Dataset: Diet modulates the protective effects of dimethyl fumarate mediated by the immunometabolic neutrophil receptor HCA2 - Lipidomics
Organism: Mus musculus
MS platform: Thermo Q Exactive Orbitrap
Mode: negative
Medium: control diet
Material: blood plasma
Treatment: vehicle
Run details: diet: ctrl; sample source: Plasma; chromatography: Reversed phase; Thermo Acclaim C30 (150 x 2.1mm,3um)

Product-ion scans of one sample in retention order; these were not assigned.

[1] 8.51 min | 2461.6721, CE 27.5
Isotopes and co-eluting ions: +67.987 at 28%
255.2332; 676
283.2443; 404
327.2336; 999
480.3096; 288
510.5685; 122
711.9929; 104
715.1585; 102
790.5369; 642
791.5408; 246
862.0599; 106

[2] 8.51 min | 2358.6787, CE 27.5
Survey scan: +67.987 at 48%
168.0436; 54
255.2333; 80
283.2442; 65
327.2335; 127
456.1958; 32
687.5463; 999
688.5480; 170
790.5427; 85
1022.2654; 34
2145.7935; 44

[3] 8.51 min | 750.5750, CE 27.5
78.9595; 68
91.9741; 169
168.0443; 210
169.0476; 52
227.2025; 687
255.2333; 999
303.2325; 50
688.5469; 51
689.5540; 71
690.5576; 530

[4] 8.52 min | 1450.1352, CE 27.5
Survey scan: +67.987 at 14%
145.8763; 93
168.0446; 158
168.8028; 90
310.1543; 110
410.9527; 117
514.0951; 91
577.5101; 125
687.5433; 999
688.5501; 925
842.1974; 112

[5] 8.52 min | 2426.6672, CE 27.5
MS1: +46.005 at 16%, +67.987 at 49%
572.4274; 192
627.3538; 193
629.2771; 189
642.2148; 178
687.5489; 999
688.5510; 248
704.9698; 197
1235.6729; 189
1372.8970; 223
1671.6628; 250

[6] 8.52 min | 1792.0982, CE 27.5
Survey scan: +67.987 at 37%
142.4056; 395
167.9201; 458
306.5508; 563
375.3644; 648
375.4941; 623
421.8284; 706
506.2258; 758
589.8026; 793
1451.1802; 999
1581.2111; 856

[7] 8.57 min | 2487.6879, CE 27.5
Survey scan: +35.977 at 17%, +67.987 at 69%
255.2324; 334
281.2489; 415
283.2433; 290
327.2323; 999
529.3177; 290
663.1610; 273
790.5455; 397
1236.4241; 320
1493.8717; 368
1687.2206; 311

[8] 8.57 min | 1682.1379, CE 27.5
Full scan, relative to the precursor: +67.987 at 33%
255.2342; 387
281.2490; 412
283.2439; 354
327.2331; 999
328.2361; 213
480.3099; 105
790.5417; 226
791.5395; 126
816.5571; 212
817.5586; 194

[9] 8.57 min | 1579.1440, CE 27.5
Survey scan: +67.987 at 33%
168.0438; 100
327.2330; 79
373.3112; 66
382.7237; 67
402.3336; 63
535.8588; 69
687.5446; 999
688.5466; 532
904.0190; 75
1549.8871; 81

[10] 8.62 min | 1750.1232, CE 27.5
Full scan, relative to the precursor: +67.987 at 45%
189.7278; 548
241.1044; 639
281.6859; 710
305.3773; 612
327.2348; 999
364.3797; 739
386.5624; 691
507.1136; 836
1136.4481; 771
1257.2965; 928

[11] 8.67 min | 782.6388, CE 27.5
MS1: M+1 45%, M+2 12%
78.9594; 124
168.0442; 414
722.6176; 999

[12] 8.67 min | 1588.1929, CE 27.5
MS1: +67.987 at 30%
112.9868; 78
168.0442; 136
236.1245; 58
295.3095; 57
335.3399; 53
347.1886; 57
572.2708; 76
613.2033; 84
722.6179; 999
723.6213; 566

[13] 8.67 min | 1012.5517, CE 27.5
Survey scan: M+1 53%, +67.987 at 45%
91.9717; 146
91.9778; 254
112.9872; 999
303.1285; 79
415.1098; 119

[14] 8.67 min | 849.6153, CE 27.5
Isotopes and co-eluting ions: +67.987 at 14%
70.0364; 93
78.9597; 196
91.9740; 453
110.1361; 110
112.9874; 148
168.0445; 687
602.9709; 118
789.5932; 999

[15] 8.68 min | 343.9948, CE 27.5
91.9776; 593
118.8423; 347
300.0057; 999
343.9975; 786

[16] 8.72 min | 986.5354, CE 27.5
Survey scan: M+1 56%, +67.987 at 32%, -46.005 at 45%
71.0166; 118
91.9752; 645
112.9872; 999
115.0042; 128
128.0451; 128
297.0483; 142
305.9199; 134

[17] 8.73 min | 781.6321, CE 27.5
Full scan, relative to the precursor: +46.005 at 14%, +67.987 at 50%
78.9593; 115
91.9762; 371
168.0443; 343
306.3160; 87
379.1026; 96
421.1289; 86
461.7051; 103
693.5518; 97
721.6125; 999

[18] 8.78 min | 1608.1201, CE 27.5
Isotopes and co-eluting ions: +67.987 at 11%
255.2335; 393
256.2368; 67
259.2433; 61
303.2333; 999
304.2365; 240
480.3103; 104
481.3137; 31
766.5408; 249
767.5441; 184

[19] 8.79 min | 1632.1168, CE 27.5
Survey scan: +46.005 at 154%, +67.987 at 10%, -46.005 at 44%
170.7975; 191
212.6611; 204
245.5410; 225
255.2343; 996
303.2333; 999
327.2335; 690
387.4641; 197
456.6208; 239
766.5442; 375
790.5463; 307

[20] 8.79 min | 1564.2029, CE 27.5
168.0438; 180
318.7187; 112
435.7792; 116
454.2299; 130
480.3066; 148
490.8169; 145
722.6147; 999
723.6184; 781
1201.6721; 163
1331.4542; 162

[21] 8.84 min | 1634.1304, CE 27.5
255.2331; 231
259.2441; 54
281.2490; 209
303.2333; 999
329.2473; 49
480.3103; 47
506.3253; 49
766.5387; 182
792.5573; 178

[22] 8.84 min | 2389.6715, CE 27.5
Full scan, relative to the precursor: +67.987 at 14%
255.2334; 389
259.2427; 56
303.2332; 999
304.2364; 80
480.3108; 117
766.5403; 471
767.5422; 87

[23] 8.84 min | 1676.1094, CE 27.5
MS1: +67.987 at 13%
202.9900; 244
255.2327; 339
261.6446; 258
303.2335; 999
304.2368; 262
330.1252; 256
474.6949; 312
763.1498; 445
828.4894; 343
892.7778; 363

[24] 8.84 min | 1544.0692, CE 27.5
255.2334; 953
256.2372; 290
283.2435; 577
284.2477; 145
327.2333; 999
328.2370; 299
452.2778; 302
762.5064; 184
763.5153; 223
788.0289; 109

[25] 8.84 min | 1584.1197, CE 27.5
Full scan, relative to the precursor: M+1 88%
253.2177; 349
255.2335; 370
279.2336; 171
281.2490; 905
303.2326; 999
478.2926; 125
590.0328; 97
698.4667; 91
742.5476; 314
766.5370; 414

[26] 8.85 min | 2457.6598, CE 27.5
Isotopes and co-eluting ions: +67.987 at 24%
197.1712; 266
246.1243; 222
255.2328; 460
303.2340; 999
766.5414; 620
904.1898; 319
1426.2186; 417
2331.1013; 388

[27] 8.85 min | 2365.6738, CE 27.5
173.8342; 124
255.2338; 380
267.5618; 133
281.2482; 390
303.2335; 999
719.1505; 172
742.5422; 281
766.5439; 393
1444.1018; 233

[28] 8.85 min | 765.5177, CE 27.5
60.0811; 202
79.0087; 199
91.9766; 999
255.2334; 487
256.2357; 557
284.2480; 278
294.7704; 272

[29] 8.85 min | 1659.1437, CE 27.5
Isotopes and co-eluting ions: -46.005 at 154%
129.2240; 302
132.3266; 328
152.3883; 307
180.2374; 385
303.2340; 999
327.2340; 595
434.4975; 533
1014.1224; 659
1575.2250; 735

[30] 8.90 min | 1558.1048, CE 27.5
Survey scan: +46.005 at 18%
123.8721; 195
153.5146; 193
201.7031; 222
219.6465; 240
253.2176; 735
255.2331; 883
277.2375; 254
303.2333; 999
357.4423; 287
612.3308; 388

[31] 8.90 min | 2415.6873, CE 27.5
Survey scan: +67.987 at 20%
255.2335; 323
259.2429; 55
281.2491; 163
303.2331; 999
304.2389; 42
329.2482; 56
480.3109; 72
766.5383; 261
767.5398; 83
792.5519; 170

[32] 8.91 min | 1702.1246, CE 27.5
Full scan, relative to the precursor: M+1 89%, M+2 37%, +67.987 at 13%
173.0836; 847
178.2976; 634
207.3690; 729
268.8988; 635
282.9779; 629
376.6098; 823
530.4308; 833
595.1406; 823
703.6563; 816
1446.5037; 999

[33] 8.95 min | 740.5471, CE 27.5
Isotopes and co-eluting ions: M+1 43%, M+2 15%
152.9972; 79
241.2179; 366
288.2928; 999
740.5467; 102

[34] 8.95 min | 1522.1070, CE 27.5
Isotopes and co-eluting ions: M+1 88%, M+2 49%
203.8505; 70
237.6333; 63
241.2178; 342
288.2928; 999
352.8104; 63
377.2092; 76
625.8320; 66
740.5499; 469

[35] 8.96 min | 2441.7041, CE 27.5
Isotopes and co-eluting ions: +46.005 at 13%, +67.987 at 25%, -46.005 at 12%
255.2324; 158
281.2487; 221
303.2332; 999
329.2497; 103
631.6488; 100
687.5146; 91
766.5397; 193
792.5532; 289
959.0603; 126
1210.7988; 101

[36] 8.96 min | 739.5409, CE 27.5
91.9739; 297
152.9970; 54
171.0077; 32
241.2182; 350
287.2867; 999
441.8810; 31
739.5377; 126

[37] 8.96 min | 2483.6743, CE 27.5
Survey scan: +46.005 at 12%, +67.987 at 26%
195.4255; 655
261.3602; 661
270.9973; 620
288.9084; 650
377.2191; 793
503.7301; 778
893.5743; 902
969.0709; 969
1529.3873; 830
2280.3406; 999

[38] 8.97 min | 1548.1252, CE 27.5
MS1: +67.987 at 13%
241.2189; 248
288.2927; 999
289.2939; 203
305.4680; 155
391.8760; 152
681.8321; 154
740.5554; 378
741.5553; 326
859.8021; 179
1478.6149; 190

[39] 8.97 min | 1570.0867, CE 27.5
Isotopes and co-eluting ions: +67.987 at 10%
174.3766; 296
245.3380; 381
255.2346; 453
265.3506; 372
281.2494; 999
327.2339; 701
345.1732; 375
363.8018; 418
403.7400; 445
764.3303; 568

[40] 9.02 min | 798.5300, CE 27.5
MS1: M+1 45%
91.9763; 109
279.2332; 999
281.2486; 394
303.2345; 58
536.3005; 30

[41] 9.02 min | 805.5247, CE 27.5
91.9728; 44
255.2333; 277
256.2369; 352
257.2397; 160
258.2417; 46
279.2332; 738
280.2366; 999
281.2395; 594
282.2423; 176
745.5508; 94

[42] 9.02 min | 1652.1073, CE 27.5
125.3069; 356
180.3624; 422
217.0701; 477
221.6509; 531
275.4525; 529
294.4304; 586
299.7666; 561
496.1461; 741
1180.2283; 766
1600.0336; 999

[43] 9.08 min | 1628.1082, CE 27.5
112.9872; 999
255.2339; 139
279.2336; 393
531.2182; 111
606.3212; 141
742.5502; 129
1032.9144; 113
1159.5746; 108
1290.4034; 141
1290.8086; 106

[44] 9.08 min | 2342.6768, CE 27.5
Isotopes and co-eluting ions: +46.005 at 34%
255.2333; 460
256.2382; 68
279.2333; 999
280.2377; 75
303.2326; 508
480.3107; 73
742.5365; 372
743.5449; 96
766.5392; 176
795.1158; 63

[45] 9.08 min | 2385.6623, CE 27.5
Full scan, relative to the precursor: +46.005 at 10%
255.2344; 321
273.7670; 191
279.2332; 999
344.5545; 181
513.3908; 226
681.0790; 198
742.5441; 508
787.1449; 219
859.3846; 197
1341.7963; 241

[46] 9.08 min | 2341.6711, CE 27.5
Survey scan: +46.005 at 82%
255.2342; 517
279.2321; 999
303.2326; 415
388.3760; 181
672.5974; 181
742.5387; 531
919.5224; 195
928.0250; 207
1088.4537; 191
1278.9172; 226

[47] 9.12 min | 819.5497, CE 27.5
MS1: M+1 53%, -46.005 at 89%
61.9883; 999
91.9726; 602
91.9792; 347
101.8742; 68
279.2332; 318
280.2364; 328
359.3084; 74

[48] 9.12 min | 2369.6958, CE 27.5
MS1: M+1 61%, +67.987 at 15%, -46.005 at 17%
255.2331; 389
279.2328; 999
281.2489; 207
303.2336; 257
742.5400; 219
768.5641; 128
792.5562; 221
1202.4353; 112
1362.0100; 110
1857.0309; 118

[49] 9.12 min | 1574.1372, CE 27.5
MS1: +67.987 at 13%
255.2333; 443
279.2330; 999
280.2373; 162
340.4296; 97
742.5420; 345
743.5453; 162
858.9688; 112
1128.9335; 108
1464.6337; 106
1500.8735; 121

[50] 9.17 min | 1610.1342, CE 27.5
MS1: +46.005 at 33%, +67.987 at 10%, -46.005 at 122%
142.0405; 57
241.2227; 85
255.2345; 385
279.2327; 999
279.2576; 84
281.2496; 288
299.9744; 76
303.2337; 631
742.5460; 266
792.5510; 197

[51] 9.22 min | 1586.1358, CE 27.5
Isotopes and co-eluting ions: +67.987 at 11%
255.2334; 153
279.2333; 999
281.2490; 190
480.3120; 39
506.3278; 32
742.5411; 155
768.5563; 178

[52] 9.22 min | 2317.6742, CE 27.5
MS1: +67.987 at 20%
255.2333; 305
279.2021; 43
279.2332; 999
280.2360; 79
480.3094; 83
742.5395; 455
743.5443; 85
1337.1593; 31

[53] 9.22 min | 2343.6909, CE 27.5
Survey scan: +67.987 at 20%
255.2335; 193
279.2332; 999
280.2372; 72
281.2490; 116
480.3106; 54
506.3222; 31
742.5397; 281
743.5412; 68
768.5557; 151

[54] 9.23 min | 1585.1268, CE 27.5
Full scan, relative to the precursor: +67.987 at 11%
255.2332; 532
279.2326; 999
280.2352; 225
303.2325; 567
479.4786; 204
540.9404; 183
742.5413; 222
1176.4324; 215
1237.2648; 183
1544.3700; 213

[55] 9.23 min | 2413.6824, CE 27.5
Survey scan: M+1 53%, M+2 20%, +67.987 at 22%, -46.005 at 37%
169.1848; 208
220.1244; 196
279.2328; 999
296.4583; 205
407.9765; 216
431.6413; 240
672.1896; 251
807.7052; 258
841.5514; 229
1919.0864; 404

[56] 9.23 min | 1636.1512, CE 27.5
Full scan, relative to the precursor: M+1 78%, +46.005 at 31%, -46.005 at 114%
163.4451; 150
212.4489; 185
227.0046; 171
279.2331; 999
281.2502; 307
303.2345; 712
307.2638; 384
472.8762; 262
660.0362; 239
891.2870; 267

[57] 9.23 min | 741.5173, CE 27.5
91.9735; 234
241.2182; 397
242.2223; 205
255.2332; 147
256.2362; 164
288.2927; 999
289.2964; 759
303.2339; 161
304.2377; 354
305.2407; 293

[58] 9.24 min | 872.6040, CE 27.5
89.0250; 999
91.9723; 274
91.9783; 281
112.9871; 837
157.0327; 163
279.2346; 199
412.1299; 168
433.1260; 187
639.9220; 171
640.7770; 183

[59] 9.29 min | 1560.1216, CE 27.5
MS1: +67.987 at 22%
255.2334; 315
279.2333; 999
480.3102; 53
742.5402; 368

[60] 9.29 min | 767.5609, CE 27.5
91.9746; 89
241.2181; 370
255.2336; 49
256.2364; 33
288.2927; 999
303.2334; 84
304.2367; 84
